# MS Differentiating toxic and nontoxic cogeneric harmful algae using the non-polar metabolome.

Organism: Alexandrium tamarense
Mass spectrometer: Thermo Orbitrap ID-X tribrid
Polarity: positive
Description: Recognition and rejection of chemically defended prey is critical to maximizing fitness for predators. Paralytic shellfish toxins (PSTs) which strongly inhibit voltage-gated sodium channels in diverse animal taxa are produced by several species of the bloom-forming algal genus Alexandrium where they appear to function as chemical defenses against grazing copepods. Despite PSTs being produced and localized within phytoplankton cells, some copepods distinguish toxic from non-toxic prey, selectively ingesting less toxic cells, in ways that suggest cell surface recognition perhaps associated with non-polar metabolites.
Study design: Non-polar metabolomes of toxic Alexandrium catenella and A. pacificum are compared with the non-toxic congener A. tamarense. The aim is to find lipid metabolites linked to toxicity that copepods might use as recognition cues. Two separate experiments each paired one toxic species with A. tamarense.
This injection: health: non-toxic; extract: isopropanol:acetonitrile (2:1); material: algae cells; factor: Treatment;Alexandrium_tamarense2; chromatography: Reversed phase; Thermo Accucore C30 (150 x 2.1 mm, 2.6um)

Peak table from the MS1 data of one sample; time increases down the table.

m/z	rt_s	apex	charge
622.504	168	8.5e5	-
675.462	168	7.9e5	1
537.413	168	7.8e5	-
738.531	168	6.9e5	1
532.457	168	6.8e5	-
497.420	168	6.0e5	-
713.576	168	5.8e5	1
610.468	168	5.8e5	-
680.510	169	1.3e6	1
972.714	169	9.7e5	1
610.541	169	6.3e5	1
750.588	169	5.6e5	1
515.431	169	5.6e5	-
416.373	169	2.9e6	1
367.336	169	1.8e6	1
656.510	169	1.7e6	1
636.505	169	8.9e5	1
554.514	169	8.0e5	1
568.530	169	7.1e5	1
708.541	169	7.0e5	1
666.531	169	6.6e5	1
437.346	169	6.2e5	-
498.452	169	5.9e5	-
904.693	170	1.2e6	1
699.560	170	6.1e5	-
806.557	170	8.7e5	-
884.667	170	7.7e5	1
945.656	170	7.5e5	1
946.641	170	5.7e5	1
700.536	171	2.0e6	1
338.342	171	1.7e6	1
860.667	171	1.0e6	1
779.471	171	9.7e5	1
909.679	171	8.5e5	1
706.526	171	8.2e5	1
588.484	171	7.7e5	1
940.700	171	6.0e5	1
736.515	171	2.6e6	1
1005.634	171	1.4e6	1
904.724	171	1.3e6	1
463.378	171	7.0e5	-
623.536	171	6.6e5	-
1559.952	172	4.0e6	1
813.526	172	2.4e6	1
784.573	172	1.4e6	-
574.468	172	1.4e6	-
816.641	172	8.9e5	1
607.436	173	3.6e6	1
868.651	173	3.3e6	1
866.672	173	2.7e6	1
333.242	173	2.1e6	1
635.467	173	1.0e6	1
718.526	173	9.9e5	1
769.489	173	9.5e5	1
1750.035	173	8.4e5	1
1060.693	173	8.1e5	-
856.594	173	7.7e5	1
870.609	173	7.1e5	-
173.448	173	6.5e5	-
1046.678	173	6.4e5	1
712.515	173	2.9e6	1
1004.631	173	1.9e6	-
742.477	173	1.3e6	1
173.449	173	9.1e5	-
930.540	173	7.4e5	1
688.536	173	7.1e5	-
807.445	173	6.4e5	-
830.508	173	6.3e5	-
824.557	173	6.0e5	-
756.541	174	4.4e6	1
744.541	174	3.0e6	1
720.520	174	2.1e6	1
983.561	174	1.6e6	1
340.357	174	6.3e5	-
1941.123	174	5.9e5	1
437.483	174	3.8e6	1
530.442	174	1.8e6	-
988.599	174	1.7e6	1
850.560	174	1.4e6	1
840.641	174	1.1e6	1
902.614	174	9.0e5	1
761.497	174	8.7e5	1
772.615	174	7.7e5	-
364.357	174	7.4e5	-
1000.599	174	5.8e5	1
717.470	174	5.6e5	1
696.520	175	2.2e6	1
718.504	175	1.4e6	1
975.667	175	1.1e6	-
826.619	175	9.6e5	1
701.476	175	8.4e5	1
785.576	175	8.0e5	-
725.475	175	6.5e5	1
592.478	175	5.9e5	1
880.651	175	1.3e6	1
436.342	175	1.0e6	-
612.483	175	9.7e5	1
723.460	175	5.5e5	1
772.573	176	1.2e6	1
780.493	176	1.1e6	1
748.551	176	7.1e5	1
724.551	176	6.7e5	1
478.389	176	6.5e5	-
568.530	176	5.7e5	-
699.460	176	8.8e5	1
728.588	176	8.6e5	1
875.636	176	8.5e5	1
416.373	176	7.4e5	1
958.698	177	1.9e6	1
958.558	177	1.1e6	1
482.493	177	7.0e5	1
454.462	177	6.4e5	-
796.615	178	3.3e6	1
437.435	178	1.0e6	1
759.661	178	9.9e5	1
932.602	178	8.9e5	1
413.421	178	6.3e5	-
846.609	178	1.7e6	1
871.619	178	1.3e6	1
414.442	178	1.1e6	1
391.366	178	1.1e6	1
684.562	178	8.2e5	1
442.473	178	5.8e5	-
624.520	178	5.6e5	1
793.486	179	4.4e6	1
800.531	179	6.8e5	1
608.598	179	5.5e5	-
816.562	179	1.0e6	1
722.536	179	1.0e6	1
721.523	179	7.9e5	-
594.582	179	6.7e5	1
762.531	180	3.7e6	1
524.504	180	8.3e5	1
706.719	180	7.8e5	1
696.578	180	7.5e5	-
664.515	180	5.6e5	1
770.557	180	4.2e6	1
1607.028	180	2.8e6	1
633.452	180	1.4e6	1
668.546	180	7.7e5	1
838.527	180	6.8e5	1
1583.028	180	6.2e5	1
801.553	181	3.8e6	1
746.536	181	3.8e6	1
774.567	181	1.1e6	1
1007.570	181	1.0e6	1
1611.983	181	9.2e5	1
771.589	181	8.1e5	1
1007.860	181	7.1e5	1
882.609	181	6.7e5	-
633.509	181	6.3e5	1
757.544	181	6.3e5	-
640.536	181	6.2e5	-
577.446	181	6.2e5	-
670.526	181	6.1e5	-
752.568	181	5.9e5	-
752.589	181	3.1e6	1
662.499	181	1.3e6	-
790.562	181	1.1e6	1
690.531	181	7.3e5	1
829.584	181	5.5e5	-
923.674	181	5.5e5	1
736.573	182	1.4e6	1
884.604	182	9.6e5	1
621.473	183	1.3e6	1
828.599	183	1.1e6	1
824.531	183	7.2e5	1
744.520	183	1.8e6	1
752.604	183	1.6e6	-
772.551	183	1.1e6	1
756.493	183	8.4e5	1
978.615	184	4.8e6	1
639.483	184	1.2e6	1
1525.095	184	9.7e5	1
802.583	184	3.2e6	1
909.679	184	1.2e6	1
589.446	184	1.0e6	1
983.570	184	7.3e5	1
712.572	184	5.6e5	1
742.583	185	1.4e6	1
1066.652	185	9.1e5	1
683.521	185	7.9e5	-
674.535	185	7.0e5	1
749.475	185	6.1e5	-
682.525	185	3.4e6	1
758.557	185	1.7e6	1
868.570	185	1.5e6	1
687.481	185	1.5e6	1
766.619	185	1.3e6	1
651.460	185	1.3e6	1
793.486	185	1.1e6	-
751.491	185	9.9e5	1
767.486	185	8.7e5	-
753.607	185	8.1e5	1
737.472	185	6.7e5	-
708.562	186	2.8e6	1
646.504	186	1.4e6	1
338.342	186	1.4e6	1
713.518	186	1.1e6	-
822.609	186	7.6e5	1
694.504	186	7.0e5	-
663.503	186	6.1e5	-
675.676	186	5.8e5	1
724.534	186	2.7e6	1
660.505	186	5.6e5	-
840.543	187	1.1e6	-
898.640	187	8.1e5	1
644.489	187	7.7e5	-
784.572	187	5.8e5	1
1616.014	187	3.2e6	1
635.467	187	1.7e6	1
1439.022	187	1.4e6	1
627.462	187	9.3e5	1
333.242	187	8.4e5	-
841.557	187	7.1e5	-
797.520	187	7.0e5	-
754.562	187	5.7e5	-
670.468	188	2.2e6	1
884.625	188	9.8e5	-
740.546	188	8.8e5	1
692.489	188	6.1e5	1
826.546	189	1.5e6	1
610.447	189	4.1e6	1
698.499	189	9.2e5	-
696.520	189	8.2e5	-
598.446	189	7.9e5	-
1028.630	189	7.8e5	1
760.513	189	7.5e5	1
808.573	189	7.5e5	1
1579.021	189	7.1e5	1
832.524	189	6.1e5	1
818.614	189	5.9e5	1
686.557	190	3.8e6	1
832.593	190	8.3e5	1
649.458	190	6.5e5	-
958.571	190	6.0e5	1
838.546	190	4.7e6	1
605.420	190	2.4e6	1
876.656	190	1.2e6	1
730.583	190	1.0e6	1
588.413	190	8.0e5	-
1386.921	190	6.7e5	1
714.531	190	5.8e5	1
787.464	191	1.4e6	1
598.447	191	1.2e6	1
616.515	191	1.1e6	1
331.227	191	1.1e6	1
582.546	191	9.1e5	-
810.540	191	8.8e5	1
620.489	191	8.3e5	1
1231.815	191	7.1e5	1
610.577	191	6.3e5	-
383.400	191	5.7e5	-
906.538	191	2.7e6	1
870.588	191	2.6e6	1
664.536	191	2.2e6	1
828.599	191	7.4e5	1
930.645	191	7.3e5	1
818.578	192	2.6e6	1
812.604	192	1.6e6	1
841.579	192	8.1e5	-
797.556	192	7.5e5	1
638.499	192	7.2e5	-
674.535	192	6.3e5	-
814.583	192	1.7e6	1
624.483	192	9.1e5	1
954.615	192	8.8e5	1
976.664	192	8.8e5	1
622.504	192	8.7e5	1
611.467	192	8.5e5	1
652.515	192	7.6e5	1
568.530	192	6.3e5	-
848.604	192	6.1e5	1
728.567	193	2.2e6	1
1116.668	193	6.9e5	1
738.515	193	6.5e5	-
1021.592	194	1.5e6	1
694.562	194	5.9e5	-
1744.200	195	2.8e6	1
770.557	195	7.4e5	1
886.400	195	6.4e5	1
856.558	195	1.9e6	1
904.599	195	1.0e6	1
173.449	195	8.0e5	-
784.557	195	6.9e5	1
788.604	196	3.2e6	1
838.619	196	1.2e6	1
1644.169	196	1.5e6	1
674.520	197	2.7e6	1
858.540	197	1.4e6	1
297.279	197	1.1e6	-
868.672	197	9.7e5	1
1544.138	197	1.6e6	1
653.441	198	1.6e6	1
173.448	198	1.2e6	-
833.552	198	7.7e5	1
1595.101	198	5.7e5	-
612.462	198	3.7e6	1
698.499	198	3.2e6	1
1425.006	198	2.9e6	1
620.510	198	2.2e6	1
845.518	198	1.8e6	1
754.562	198	1.8e6	1
746.557	198	1.5e6	1
884.672	198	1.4e6	1
808.524	198	1.0e6	1
716.546	198	7.4e5	-
607.436	199	4.2e6	1
740.546	199	3.9e6	1
589.425	199	2.4e6	1
465.514	199	1.4e6	1
333.242	199	1.4e6	1
1400.983	199	1.2e6	1
574.447	199	8.9e5	1
716.567	200	2.7e6	1
600.462	200	1.1e6	1
636.462	200	9.9e5	1
831.618	200	7.2e5	-
1235.846	200	1.3e6	1
366.373	200	1.1e6	1
804.599	200	9.1e5	1
736.513	201	1.9e6	1
740.531	201	1.7e6	1
645.392	201	8.0e5	-
762.531	201	6.2e5	-
570.452	201	5.9e5	1
816.562	201	4.1e6	1
447.347	201	3.1e6	1
640.515	201	1.5e6	1
534.452	201	1.4e6	1
548.467	201	9.8e5	1
436.342	201	7.7e5	1
645.470	201	7.5e5	1
492.405	202	2.5e6	1
824.646	202	1.6e6	1
712.572	202	1.4e6	1
821.517	202	1.2e6	1
469.329	202	8.5e5	1
668.546	202	7.9e5	1
689.496	202	5.7e5	1
536.588	202	5.7e5	-
584.489	202	5.6e5	-
590.445	202	1.9e6	1
754.619	202	1.2e6	1
684.541	202	1.0e6	1
814.583	202	5.5e5	1
768.635	203	7.9e5	1
880.928	204	8.3e5	1
574.447	204	7.4e5	-
652.551	204	5.7e5	-
865.579	205	1.9e6	-
865.737	205	7.5e5	1
442.473	205	3.1e6	1
419.397	205	3.0e6	1
843.755	205	2.7e6	1
815.805	205	2.2e6	1
859.539	205	1.7e6	1
441.453	205	1.6e6	1
470.504	205	1.6e6	1
787.693	205	1.1e6	1
775.589	205	9.4e5	-
1212.213	205	8.5e5	1
698.536	205	7.4e5	1
589.483	205	6.4e5	1
624.520	205	5.7e5	-
726.567	206	8.7e5	1
748.572	206	7.2e5	1
629.476	206	6.1e5	1
616.461	206	1.6e6	1
576.483	206	1.1e6	1
1256.736	206	1.1e6	1
886.556	206	7.8e5	-
703.491	206	7.4e5	-
780.620	207	2.1e6	1
814.619	207	1.0e6	-
628.551	207	7.2e5	1
889.511	207	6.3e5	1
866.578	208	3.7e6	1
631.433	208	3.5e6	1
871.533	208	8.4e5	1
603.460	208	7.8e5	1
636.629	208	5.9e5	1
832.557	208	5.5e5	1
824.604	208	3.2e6	1
853.579	208	2.0e6	-
605.477	208	1.1e6	1
655.433	209	2.6e6	1
609.451	209	2.4e6	1
581.478	209	1.4e6	1
333.242	209	8.9e5	-
591.441	209	8.7e5	1
698.557	209	8.0e5	1
760.573	209	7.9e5	1
856.630	209	6.4e5	-
842.578	209	5.5e5	-
690.530	210	3.6e6	1
899.672	210	3.1e6	1
633.451	210	2.5e6	1
837.584	210	2.4e6	1
598.504	210	2.2e6	1
